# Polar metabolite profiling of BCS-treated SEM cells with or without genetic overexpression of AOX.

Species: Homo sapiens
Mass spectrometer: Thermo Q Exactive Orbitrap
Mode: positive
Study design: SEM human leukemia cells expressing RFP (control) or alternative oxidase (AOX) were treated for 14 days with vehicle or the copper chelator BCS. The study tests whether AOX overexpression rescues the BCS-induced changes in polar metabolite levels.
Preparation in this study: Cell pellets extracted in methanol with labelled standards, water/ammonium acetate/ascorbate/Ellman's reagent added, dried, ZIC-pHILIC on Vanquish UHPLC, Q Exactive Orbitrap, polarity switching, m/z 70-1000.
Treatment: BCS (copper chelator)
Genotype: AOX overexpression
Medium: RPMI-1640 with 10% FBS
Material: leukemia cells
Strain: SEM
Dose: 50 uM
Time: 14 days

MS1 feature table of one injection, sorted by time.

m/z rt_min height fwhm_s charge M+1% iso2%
408.867 18.05 1.1e5 23 - - -
91.858 18.05 8.5e4 13 - - -
948.756 18.08 6.1e5 12 - - -
550.837 18.08 6.0e5 18 - - -
897.750 18.08 5.1e5 15 - - -
526.830 18.08 5.0e5 19 - - -
751.763 18.08 4.4e5 19 - - -
157.083 18.08 4.4e5 28 - - -
601.845 18.08 4.4e5 16 - - -
762.756 18.08 4.3e5 18 - - -
84.963 18.08 4.3e5 22 - - -
793.758 18.08 4.0e5 18 - - -
758.810 18.08 3.8e5 16 - - -
398.882 18.08 3.6e5 22 - - -
835.751 18.08 3.2e5 16 - - -
979.758 18.08 3.2e5 18 - - -
773.747 18.08 2.8e5 19 - - -
542.320 18.08 2.7e5 6 2 51 -
73.196 18.08 2.6e5 21 - - -
918.260 18.08 2.4e5 12 - - -
901.695 18.08 2.2e5 10 - - -
77.642 18.08 2.1e5 21 - - -
666.317 18.08 2.1e5 18 - - -
332.914 18.08 2.0e5 23 - - -
845.265 18.08 2.0e5 16 - - -
356.911 18.08 2.0e5 26 - - -
795.730 18.08 1.9e5 18 - - -
647.777 18.08 1.9e5 22 - - -
803.278 18.08 1.8e5 21 - - -
770.303 18.08 1.7e5 19 - - -
462.876 18.08 1.6e5 22 - - -
562.327 18.08 1.4e5 9 - - -
70.753 18.08 1.3e5 18 - - -
938.271 18.08 1.2e5 13 - - -
86.974 18.08 1.2e5 15 - - -
89.416 18.08 1.2e5 15 - - -
75.199 18.08 1.2e5 22 - - -
91.420 18.08 9.7e4 6 - - -
77.639 18.08 9.6e4 22 - - -
400.835 18.08 9.1e4 23 - - -
853.783 18.10 5.3e5 22 - - -
981.732 18.10 4.0e5 19 - - -
846.737 18.10 3.2e5 12 - - -
781.295 18.10 3.1e5 18 - - -
941.709 18.10 2.8e5 15 - - -
708.305 18.10 2.5e5 16 - - -
234.076 18.10 2.3e5 38 - - -
929.254 18.10 2.2e5 13 - - -
817.713 18.10 2.2e5 19 - - -
844.713 18.10 2.1e5 15 - - -
868.719 18.10 1.9e5 13 - - -
582.336 18.10 1.9e5 23 - - -
413.857 18.10 1.8e5 15 - - -
761.284 18.10 1.7e5 23 - - -
72.757 18.10 1.7e5 19 - - -
862.801 18.10 1.2e5 19 - - -
77.641 18.10 1.1e5 19 - - -
85.219 18.10 1.0e5 22 - - -
334.864 18.10 9.6e4 19 - - -
236.932 18.10 7.8e4 15 - - -
274.925 18.12 6.0e5 25 - - -
234.927 18.12 4.3e5 22 - - -
731.746 18.12 4.0e5 21 - - -
778.820 18.12 3.9e5 18 - - -
340.901 18.12 3.6e5 22 - - -
674.829 18.12 3.1e5 21 - - -
876.267 18.12 2.9e5 13 - - -
413.264 18.12 2.6e5 25 - - -
866.714 18.12 2.6e5 10 - - -
994.694 18.12 2.2e5 19 - - -
433.328 18.12 2.1e5 862 - - -
750.293 18.12 1.9e5 18 2 81 -
234.820 18.12 1.7e5 19 - - -
75.200 18.12 1.7e5 16 - - -
442.898 18.12 1.7e5 23 - - -
438.877 18.12 1.6e5 19 - - -
274.787 18.12 1.4e5 21 - - -
559.851 18.12 1.4e5 19 - - -
80.085 18.12 1.3e5 10 - - -
106.971 18.12 1.2e5 21 - - -
119.089 18.12 8.8e4 117 - - -
84.531 18.12 8.1e4 12 - - -
93.863 18.12 7.1e4 9 - - -
667.789 18.15 5.8e5 21 - - -
583.807 18.15 4.7e5 23 - - -
637.790 18.15 4.5e5 21 - - -
274.922 18.15 3.6e5 23 - - -
250.948 18.15 2.7e5 28 - - -
234.933 18.15 2.7e5 28 - - -
907.269 18.15 2.6e5 16 - - -
842.791 18.15 2.6e5 12 - - -
739.307 18.15 2.5e5 19 2 138 -
887.259 18.15 2.4e5 7 - - -
837.715 18.15 2.3e5 22 - - -
317.914 18.15 2.2e5 13 - - -
689.766 18.15 2.1e5 28 - - -
315.904 18.15 2.1e5 19 - - -
340.896 18.15 1.9e5 21 - - -
447.345 18.15 1.8e5 28 - - -
730.288 18.15 1.7e5 10 - - -
